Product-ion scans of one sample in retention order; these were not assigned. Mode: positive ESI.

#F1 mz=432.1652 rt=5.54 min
{"mzs": [67.9422,98.9841,137.0595,182.9261,223.8851,432.1629],
 "intensities": [0.04,0.45,1.00,0.05,0.05,0.10]}

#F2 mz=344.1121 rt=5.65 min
{"mzs": [105.0333,162.0551,163.0749,164.0336,178.0491,206.0447,208.0600,209.0636,280.0602,298.0710,298.1072,308.0544,309.0594,326.0650,326.1039,327.0713,344.1123],
 "intensities": [0.03,0.11,0.05,0.07,0.17,0.08,1.00,0.03,0.08,0.08,0.30,0.55,0.05,0.59,0.03,0.10,0.42]}

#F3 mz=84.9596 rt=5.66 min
{"mzs": [56.9650,67.0165,67.0542,79.0327],
 "intensities": [1.00,0.37,0.36,0.25]}

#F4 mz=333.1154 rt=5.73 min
{"mzs": [137.0594,149.0600,162.0547,167.0706,208.0602,209.0635,251.0704,269.0811,286.1052],
 "intensities": [0.06,0.04,0.10,0.03,1.00,0.15,0.03,0.04,0.03]}

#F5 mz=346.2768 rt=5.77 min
{"mzs": [75.0260,89.0416,93.0366,117.0729,162.0550,208.0603,209.0642,230.2119,242.2297,286.2192,287.2218,304.2296],
 "intensities": [1.00,0.05,0.09,0.15,0.05,0.34,0.06,0.05,0.05,0.60,0.06,0.29]}

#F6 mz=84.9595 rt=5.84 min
{"mzs": [56.9649,67.0165,67.0540,84.9597],
 "intensities": [1.00,0.22,0.26,0.20]}

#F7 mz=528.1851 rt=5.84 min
{"mzs": [89.0972,125.9759,138.9162,162.0550,164.0711,190.0500,208.0600,312.3065,325.2671,330.0968,407.1631,495.2538],
 "intensities": [0.06,0.07,0.07,1.00,0.09,0.26,0.14,0.09,0.08,0.15,0.07,0.08]}

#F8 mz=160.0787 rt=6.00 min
{"mzs": [56.9424,72.9370,74.0420,75.0260,92.0525,97.9687,113.9636,118.0317,118.1225,127.9791,133.0645,136.0424,141.9585],
 "intensities": [0.07,0.15,0.03,0.14,0.13,0.22,1.00,0.23,0.03,0.06,0.10,0.04,0.12]}

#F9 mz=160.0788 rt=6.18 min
{"mzs": [56.9424,72.9370,74.0420,75.0260,92.0524,97.9686,113.9635,118.0317,127.9791,133.0646,136.0422,141.9584],
 "intensities": [0.07,0.13,0.03,0.16,0.11,0.27,1.00,0.22,0.05,0.10,0.04,0.12]}

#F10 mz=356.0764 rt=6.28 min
{"mzs": [118.0775,123.0438,137.0229,159.0804,161.0960,165.0551,176.1192,177.0908,206.0446,249.1845,356.0754],
 "intensities": [0.08,0.11,0.09,0.03,0.40,0.03,0.18,0.32,0.44,0.88,1.00]}

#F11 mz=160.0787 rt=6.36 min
{"mzs": [56.9425,72.9370,74.0420,75.0260,92.0525,97.9687,113.9636,114.9661,118.0318,127.9793,133.0648,136.0425,141.9584],
 "intensities": [0.09,0.15,0.05,0.23,0.17,0.28,1.00,0.04,0.37,0.06,0.15,0.06,0.12]}

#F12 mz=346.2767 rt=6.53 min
{"mzs": [75.0260,93.0366,117.0730,162.0552,208.0602,286.2193,287.2223,304.2296],
 "intensities": [1.00,0.08,0.15,0.05,0.46,0.54,0.07,0.26]}

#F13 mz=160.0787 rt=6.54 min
{"mzs": [56.9424,72.9370,74.0421,75.0260,92.0526,97.9687,113.9636,114.9656,118.0317,127.9792,133.0648,136.0422,141.9585],
 "intensities": [0.08,0.14,0.03,0.17,0.15,0.27,1.00,0.03,0.28,0.05,0.10,0.04,0.11]}

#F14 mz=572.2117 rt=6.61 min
{"mzs": [137.0597,176.0705,188.0704,189.0745,194.0817,206.0807,208.0598,222.0759,223.0800,234.0757,235.0798,252.0864],
 "intensities": [0.32,0.49,0.82,0.05,0.07,0.09,0.08,0.98,0.04,1.00,0.06,0.21]}

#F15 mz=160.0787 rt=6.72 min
{"mzs": [56.9424,72.9370,74.0419,75.0260,92.0525,97.9686,113.9635,118.0317,127.9791,133.0647,136.0421,141.9585],
 "intensities": [0.08,0.14,0.04,0.19,0.16,0.24,1.00,0.30,0.06,0.09,0.05,0.13]}

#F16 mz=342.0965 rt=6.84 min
{"mzs": [68.9920,75.0260,92.9890,96.0629,105.0331,136.9007,137.0592,145.0635,151.0391,155.9625,163.0750,222.0383,342.0966],
 "intensities": [0.02,0.14,0.02,0.02,0.03,0.03,0.02,0.02,0.14,0.02,0.03,0.02,1.00]}

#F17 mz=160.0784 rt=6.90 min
{"mzs": [56.9423,72.9370,75.0259,92.0524,92.9159,97.0337,97.9687,98.9169,104.0319,106.1224,113.9635,115.1543,118.0317,118.8400,127.9792,133.0648,136.0422,141.9585],
 "intensities": [0.07,0.14,0.25,0.19,0.04,0.08,0.21,0.08,0.04,0.04,1.00,0.36,0.37,0.07,0.04,0.11,0.04,0.12]}

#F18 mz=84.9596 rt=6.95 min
{"mzs": [56.9648,67.0165,67.0542,84.9593],
 "intensities": [0.88,0.99,1.00,0.55]}

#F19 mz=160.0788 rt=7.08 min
{"mzs": [56.9424,72.9370,74.0420,75.0260,92.0525,97.9687,113.9636,118.0317,127.9791,133.0647,136.0423,141.9585],
 "intensities": [0.07,0.14,0.06,0.31,0.23,0.23,1.00,0.44,0.08,0.13,0.07,0.12]}

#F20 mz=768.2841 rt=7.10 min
{"mzs": [120.0602,137.0598,176.0703,188.0706,190.0866,194.0812,208.0603,222.0757,234.0756,250.0700,252.0860,253.0860,271.0958,272.1005,283.0962,520.6253,711.5699],
 "intensities": [0.03,0.41,0.30,0.77,0.03,0.03,0.12,0.81,0.90,0.04,0.18,0.04,1.00,0.12,0.20,0.03,0.04]}

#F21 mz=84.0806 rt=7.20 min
{"mzs": [55.0544,84.0809],
 "intensities": [1.00,0.88]}

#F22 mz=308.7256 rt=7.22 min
{"mzs": [56.9524,98.9288,139.0387,140.0422,141.0436,198.1974],
 "intensities": [0.05,0.07,1.00,0.82,0.08,0.07]}

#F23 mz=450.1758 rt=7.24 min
{"mzs": [111.0585,127.9270,156.9989,176.0709,188.0710,222.0751,224.2371,234.0772,298.8094,430.0115],
 "intensities": [0.08,0.09,0.11,0.71,0.76,1.00,0.14,0.68,0.13,0.15]}

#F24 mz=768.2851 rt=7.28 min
{"mzs": [137.0596,161.0597,176.0704,188.0703,189.0745,194.0812,206.0804,208.0599,221.0601,222.0757,223.0788,234.0758,235.0800,252.0855,271.0954,272.1004,283.0947,324.3180,432.1666,657.1315],
 "intensities": [0.45,0.04,0.33,0.81,0.03,0.04,0.05,0.07,0.04,0.88,0.05,1.00,0.06,0.25,0.87,0.07,0.28,0.03,0.04,0.03]}

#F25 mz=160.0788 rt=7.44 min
{"mzs": [56.9424,72.9370,74.0420,75.0260,92.0525,97.9686,113.9635,117.0704,118.0317,127.9791,133.0646,136.0422,141.9584],
 "intensities": [0.08,0.15,0.08,0.39,0.29,0.28,1.00,0.03,0.59,0.05,0.13,0.10,0.13]}

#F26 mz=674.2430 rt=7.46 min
{"mzs": [75.0259,79.9893,99.9744,113.8967,115.0750,117.0726,121.0531,123.0442,161.8704,176.0709,188.0704,206.0808,208.0598,222.0755,234.0760,235.0796,252.0874,372.0075],
 "intensities": [0.21,0.04,0.04,0.04,0.05,0.08,0.04,0.06,0.05,0.44,0.67,0.09,0.05,0.80,1.00,0.07,0.39,0.05]}

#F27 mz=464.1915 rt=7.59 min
{"mzs": [161.0594,176.0704,188.0705,189.0739,193.0861,206.0813,208.0610,211.0963,222.0759,222.0966,223.0788,234.0759,234.0983,235.0797,252.0858],
 "intensities": [0.04,0.42,1.00,0.11,0.13,0.06,0.06,0.17,0.81,0.05,0.03,0.86,0.05,0.13,0.18]}

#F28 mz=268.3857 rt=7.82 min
{"mzs": [57.9037,64.0455,89.8638,90.1112,98.9842,145.0647,155.8079,161.0601,177.0912,178.0941,195.1017,227.0706,228.2338],
 "intensities": [0.09,0.08,0.08,0.08,0.16,0.14,0.10,0.14,0.51,0.10,1.00,0.17,0.11]}

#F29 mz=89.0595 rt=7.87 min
{"mzs": [61.0285,64.8941,70.0650,72.0442],
 "intensities": [0.99,0.48,0.80,1.00]}

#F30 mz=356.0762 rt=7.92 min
{"mzs": [118.0777,123.0442,160.1249,161.0958,163.0388,176.1194,177.0909,181.0489,206.0440,249.1844,310.0698,312.0858,352.8518,356.0752],
 "intensities": [0.02,0.01,0.01,0.14,0.01,0.06,0.06,0.01,0.02,0.15,0.01,0.01,0.01,1.00]}

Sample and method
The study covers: Aspergillaceae sp., Meruliaceae sp.
Acquired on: Q Exactive Plus
Material: unwetted wood shavings
Extract: 50/50 methanol/water
Data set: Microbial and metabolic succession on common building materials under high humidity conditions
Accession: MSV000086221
